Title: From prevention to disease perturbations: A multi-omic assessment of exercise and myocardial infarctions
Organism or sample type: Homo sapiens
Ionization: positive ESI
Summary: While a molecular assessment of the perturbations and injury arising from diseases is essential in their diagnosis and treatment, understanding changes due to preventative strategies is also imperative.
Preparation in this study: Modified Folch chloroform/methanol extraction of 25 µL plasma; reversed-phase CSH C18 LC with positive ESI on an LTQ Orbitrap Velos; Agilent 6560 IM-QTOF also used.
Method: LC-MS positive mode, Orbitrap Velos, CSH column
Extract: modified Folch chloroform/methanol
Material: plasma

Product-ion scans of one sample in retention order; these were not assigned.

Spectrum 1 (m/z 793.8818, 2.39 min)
strong (>30%): 775.8308 774.8872
medium (5-30%): 773.8943 719.8257 702.7910 701.7943 688.7476 687.7834 574.8541 573.8642 572.8701 560.8124 559.8440
weak (<5%): 720.8049

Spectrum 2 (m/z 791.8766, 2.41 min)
strong (>30%): 773.8930
medium (5-30%): 700.7778 686.8069 572.8796 558.8992
weak (<5%): 718.8323

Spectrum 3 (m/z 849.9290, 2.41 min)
strong (>30%): 791.8870
medium (5-30%): 818.5021 814.8372 813.9163 806.5533 674.5493 663.4843 640.0977
weak (<5%): 670.3067

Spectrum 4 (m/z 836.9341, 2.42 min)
strong (>30%): 572.9017 558.8861 541.8837 531.8992 527.8665 444.9892
medium (5-30%): 773.8649 645.9547 545.9143 485.8341 456.8547 413.9700 386.9839 372.9681

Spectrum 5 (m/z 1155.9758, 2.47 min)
strong (>30%): 813.9406
medium (5-30%): 1080.1477 1075.9526 887.8116 685.9904
weak (<5%): 1093.8069 857.7863 365.3913

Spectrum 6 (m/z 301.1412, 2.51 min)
strong (>30%): 283.0972 257.1852 255.1320
medium (5-30%): 284.2025 269.0810 245.0525 219.0232
weak (<5%): 240.2890 183.1122

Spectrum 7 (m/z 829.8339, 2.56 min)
strong (>30%): 812.5213 794.4125
medium (5-30%): 826.5260 811.8821 807.9512 791.7971 784.4153 780.4104 773.4221 748.1743 677.3939 661.8256 540.9147 524.0157

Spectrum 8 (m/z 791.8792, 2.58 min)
strong (>30%): 773.8453
medium (5-30%): 700.8192 686.8322 572.8873 558.8685

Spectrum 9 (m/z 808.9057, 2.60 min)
strong (>30%): 791.7939 726.9449 645.0026
medium (5-30%): 787.1761 773.5321 765.4451 758.1072 756.7734 752.4880 750.6683 737.5772 733.0112 723.1583 721.9711

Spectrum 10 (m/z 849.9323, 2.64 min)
strong (>30%): 834.9426 833.0385 832.0369 828.0671 825.0333 820.5950 819.7062 809.3041 808.3655 791.8711 790.0792 788.8433 787.4307 781.2109

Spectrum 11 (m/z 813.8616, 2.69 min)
strong (>30%): 799.3151 796.4271 778.3102
medium (5-30%): 804.7347 797.5703 792.1602 784.8675 769.6379 764.4355 752.2293 745.3329 685.9642 680.2213 676.4510

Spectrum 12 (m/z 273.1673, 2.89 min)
strong (>30%): 255.2025
medium (5-30%): 257.0934 256.1451 241.1173 237.0770 232.0347 231.1886 229.1234 227.2651 215.0591 213.0420 199.0519 186.1310 176.0062

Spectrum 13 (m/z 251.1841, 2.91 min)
strong (>30%): 233.1386 175.1209 117.0725 58.9540
medium (5-30%): 223.0490 215.2131 209.2086 205.2526 193.1891 191.1051 135.1454 130.0827 128.9481
weak (<5%): 115.0736

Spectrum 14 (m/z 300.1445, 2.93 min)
strong (>30%): 283.2083
medium (5-30%): 282.1812 281.2828 227.2007

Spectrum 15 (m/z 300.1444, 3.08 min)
strong (>30%): 283.2230
medium (5-30%): 282.3042 281.2000 258.2588 241.1514 228.1029 227.1589 215.1369 211.1665 157.0017 144.1080
weak (<5%): 268.2551 207.9098 142.9172

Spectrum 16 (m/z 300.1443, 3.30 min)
strong (>30%): 283.2083 282.1753
medium (5-30%): 264.1443 255.0566 241.9917 241.1065 240.1672 238.2639 230.2086 228.1225 225.2251 211.0385 199.2527 134.0851

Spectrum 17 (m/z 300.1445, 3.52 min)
strong (>30%): 283.1402 282.1814
medium (5-30%): 263.8917 255.2946 250.2726 241.1699 240.0959 226.9712 215.0854 211.1769 200.1296 182.9401 173.1510 106.0981

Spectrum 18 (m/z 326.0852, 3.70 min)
strong (>30%): 308.2442 307.3135
medium (5-30%): 309.1796 294.1637 291.2511 290.3288 281.2738 267.0644 265.7743 253.2460 241.0144 225.2467 140.1445 133.1315

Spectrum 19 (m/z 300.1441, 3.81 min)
strong (>30%): 283.1586 282.2798 239.8668
medium (5-30%): 261.8197 259.0864 258.0150 254.7997 242.2129 228.1885 227.0551 221.1447 214.9405 199.0267 168.1932

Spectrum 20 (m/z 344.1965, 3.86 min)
strong (>30%): 327.2704 326.1497 286.2276 285.3481 284.3161
medium (5-30%): 334.8868 328.2926 300.9218 286.9626 281.1566 272.1750 262.9746 258.9540 241.2321

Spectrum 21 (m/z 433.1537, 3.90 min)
strong (>30%): 433.1546 377.0609 335.1642 320.9731
medium (5-30%): 416.2263 415.2840 397.2046 322.9806 279.0926 271.1564 245.0144 222.9980 215.1589
weak (<5%): 414.4113

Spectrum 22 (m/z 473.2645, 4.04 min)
strong (>30%): 456.3530 455.3592 454.5248 437.2587 414.9306
medium (5-30%): 445.5265 429.0335 417.1877 413.3361 411.3258 361.1360 357.1878 342.3102 175.1919

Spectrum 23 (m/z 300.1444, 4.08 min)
strong (>30%): 300.1413 283.1909
medium (5-30%): 282.2010 242.1329
weak (<5%): 283.8955 264.2310

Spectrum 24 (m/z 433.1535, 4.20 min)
strong (>30%): 377.0676 335.1344 320.9933
medium (5-30%): 415.2854 414.3059 397.2908 396.2562 279.0799 271.2722 244.9289 223.0674 215.1003
weak (<5%): 388.2522 322.9593

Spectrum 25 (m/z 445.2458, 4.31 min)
strong (>30%): 445.2438 341.0157 300.1424 164.9205
medium (5-30%): 427.3229 393.8166 362.8192 346.9110 343.1262 251.0601 160.1812 149.0433 128.9528 115.8419

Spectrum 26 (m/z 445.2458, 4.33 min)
strong (>30%): 429.0555 427.1598
medium (5-30%): 436.9807 428.0247 409.3425 399.2509 387.0400 385.1763 362.9474 360.8196 359.9597 347.0538 341.0653 333.1616

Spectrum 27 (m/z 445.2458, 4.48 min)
strong (>30%): 445.2449 341.0198 300.1436 128.9532
medium (5-30%): 427.3258 426.1821 407.0625 228.9093 220.9736 204.9397 202.9621 171.8901 164.9202 142.9460

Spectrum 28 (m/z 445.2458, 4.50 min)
strong (>30%): 429.0540 427.2404
medium (5-30%): 436.7058 428.3949 409.2620 387.0678 384.8546 362.9983 360.0819 357.1303 341.0542 333.0701 325.1581 315.1407

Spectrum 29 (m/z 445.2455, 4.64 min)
strong (>30%): 429.0885 427.3157
medium (5-30%): 426.4078 409.3421 401.2823 387.0901 384.9514 373.1595 369.1032 362.9449 341.1245 333.1503 325.2635 221.2348

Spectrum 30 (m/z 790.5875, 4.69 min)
strong (>30%): 773.5316
medium (5-30%): 772.8063 465.2518 407.2641 349.2846 291.1389 233.0719 175.0691
weak (<5%): 523.3102

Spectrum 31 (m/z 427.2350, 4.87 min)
strong (>30%): 410.3899 409.2465 315.1951 269.2624 185.0950
medium (5-30%): 391.1837 369.1130 367.1269 344.9948 342.2654 297.3297 287.3239 203.2139 129.1038

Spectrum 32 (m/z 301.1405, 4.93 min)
strong (>30%): 283.0737 240.2612
medium (5-30%): 283.9838 263.0255 259.1017 245.1621 243.1181 242.1682 241.1695
weak (<5%): 273.2136 189.0923 143.0037 101.0921

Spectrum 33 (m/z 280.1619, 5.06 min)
strong (>30%): 263.1796 262.2192 245.1966 244.1703 206.0494
medium (5-30%): 261.1857 205.0016 178.1921 149.9982 149.0215
weak (<5%): 263.7952 164.0981

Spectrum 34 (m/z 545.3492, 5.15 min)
strong (>30%): 545.3489 527.3046 508.9623 487.0754 485.0847 249.8928
medium (5-30%): 528.3201 526.4616 500.7643 463.1325 460.0999 366.7307 345.1407 318.2910

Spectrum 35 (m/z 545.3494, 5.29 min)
strong (>30%): 527.2914 526.3414 501.2023 485.2797 462.8777 249.9875
medium (5-30%): 536.2289 527.9556 509.3172 503.1970 487.1806 486.4107 460.0995 425.2053

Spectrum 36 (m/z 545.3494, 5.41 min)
strong (>30%): 528.4650 527.3694 526.4579 508.7686 501.2360 486.8193 485.0890 462.9521 459.5444 433.1848
medium (5-30%): 536.3534 487.4693 460.3945 313.1939

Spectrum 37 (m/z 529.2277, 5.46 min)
strong (>30%): 512.3657 511.3955 371.1965
medium (5-30%): 520.8291 493.3018 484.7546 483.0320 471.0546 469.3179 461.2585 447.0389 444.2562 431.3420 403.3621

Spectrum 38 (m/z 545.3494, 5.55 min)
strong (>30%): 527.4557 485.0300 442.9879
medium (5-30%): 528.5528 525.4825 513.4261 499.1626 496.3403 489.1605 487.1684 460.4650 433.1469 431.3527 345.7925

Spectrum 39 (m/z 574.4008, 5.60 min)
strong (>30%): 485.2007 455.1892 386.4743 375.1537 320.0870
medium (5-30%): 473.2839 439.9558 300.9561 245.2628 164.9193 129.9379 109.0873 108.9253

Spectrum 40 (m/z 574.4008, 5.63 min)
strong (>30%): 557.4146 556.4534 514.1235 488.3481 455.1595
medium (5-30%): 555.3907 538.2159 533.8342 516.9915 515.9933 489.1810 487.4230 462.6808 454.1615

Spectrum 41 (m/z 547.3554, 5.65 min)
strong (>30%): 530.3955 529.3392 487.1639
medium (5-30%): 538.8378 538.1943 528.5669 511.1952 489.2231 488.4014

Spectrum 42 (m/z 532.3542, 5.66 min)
strong (>30%): 431.2347 375.1721
medium (5-30%): 532.3549 487.2972

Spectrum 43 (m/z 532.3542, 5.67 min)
strong (>30%): 487.2673
medium (5-30%): 431.2359

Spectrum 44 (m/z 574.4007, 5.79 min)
strong (>30%): 557.3738 556.4105 555.6323 488.3338
medium (5-30%): 565.9312 565.0886 552.2775 538.4476 516.1990 514.9330 514.0853 487.2973 473.0153 455.2025

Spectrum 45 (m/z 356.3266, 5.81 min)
strong (>30%): 314.1147 267.9971 254.2033 217.2524

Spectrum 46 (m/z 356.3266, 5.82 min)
strong (>30%): 339.2889 338.3218
medium (5-30%): 328.2842 320.0776 315.0726 314.2681 300.3610 296.1774 283.1941 269.1587 255.1578 247.1855 181.0538 180.1221

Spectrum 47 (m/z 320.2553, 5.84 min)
strong (>30%): 264.0233 263.0526

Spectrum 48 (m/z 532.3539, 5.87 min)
strong (>30%): 515.3378 487.2331
medium (5-30%): 514.6851 431.1736

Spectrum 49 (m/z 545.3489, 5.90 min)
strong (>30%): 527.4486 526.4700
medium (5-30%): 528.3904 525.4738 489.2621 487.3745 485.5268 185.0968 184.1159
weak (<5%): 510.6859 501.3410 483.2025 401.3962 357.4233

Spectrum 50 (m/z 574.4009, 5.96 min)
strong (>30%): 557.3427 556.3698 488.2501 487.3311 455.2344
medium (5-30%): 565.6978 555.3474 516.9944 514.2278 483.1982 481.8585 480.9818 473.2336 419.9805

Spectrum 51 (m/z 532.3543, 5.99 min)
strong (>30%): 487.2971 431.2344 375.1720
medium (5-30%): 532.3547
weak (<5%): 319.1091

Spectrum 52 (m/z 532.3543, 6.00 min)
strong (>30%): 487.2744
medium (5-30%): 431.2098

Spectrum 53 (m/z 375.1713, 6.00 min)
strong (>30%): 375.1722 319.1093 263.0468

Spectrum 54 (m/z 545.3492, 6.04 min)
strong (>30%): 528.1317 526.4177 492.3360 485.1163 484.2290 376.9712 369.0085 261.2216
medium (5-30%): 483.3245 476.9961 453.1929 357.1933 292.1803 236.2439

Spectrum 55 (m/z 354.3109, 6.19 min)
strong (>30%): 337.3834 336.3275 297.1318 296.1458 295.0065 267.0987 210.9547
medium (5-30%): 335.7172 294.0090 285.1396 268.9429 262.2945 175.1388 116.1506

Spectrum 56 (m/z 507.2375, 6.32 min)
strong (>30%): 498.8747 490.4643 489.3414 488.4241 448.9388 447.2359 383.2275
medium (5-30%): 471.0527 425.1641 421.9997 414.8634 387.2233 369.3725 321.2021

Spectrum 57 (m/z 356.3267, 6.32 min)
strong (>30%): 320.2563 286.0089 285.0091 267.9987 266.9993
medium (5-30%): 339.2354 317.8834 311.2945 297.0975 251.1440 227.1265 162.1028 116.0708 95.0848

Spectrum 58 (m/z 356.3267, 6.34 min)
strong (>30%): 339.3298 338.3250 320.2105 227.0388
medium (5-30%): 337.2437 299.2885 298.1200 295.9890 281.3062 268.1147 267.1127 265.1737 263.3120 255.1713

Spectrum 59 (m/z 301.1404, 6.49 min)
strong (>30%): 283.2924
medium (5-30%): 284.2659 282.2086 265.3151 263.3060 257.0674 245.1577 241.1508 240.2228 213.2105 146.9153
weak (<5%): 198.0542

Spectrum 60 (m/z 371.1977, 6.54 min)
strong (>30%): 215.0597 158.9940
medium (5-30%): 354.8982 315.2619 211.1081 165.0518 101.0502 83.0602
weak (<5%): 353.3394 268.2662
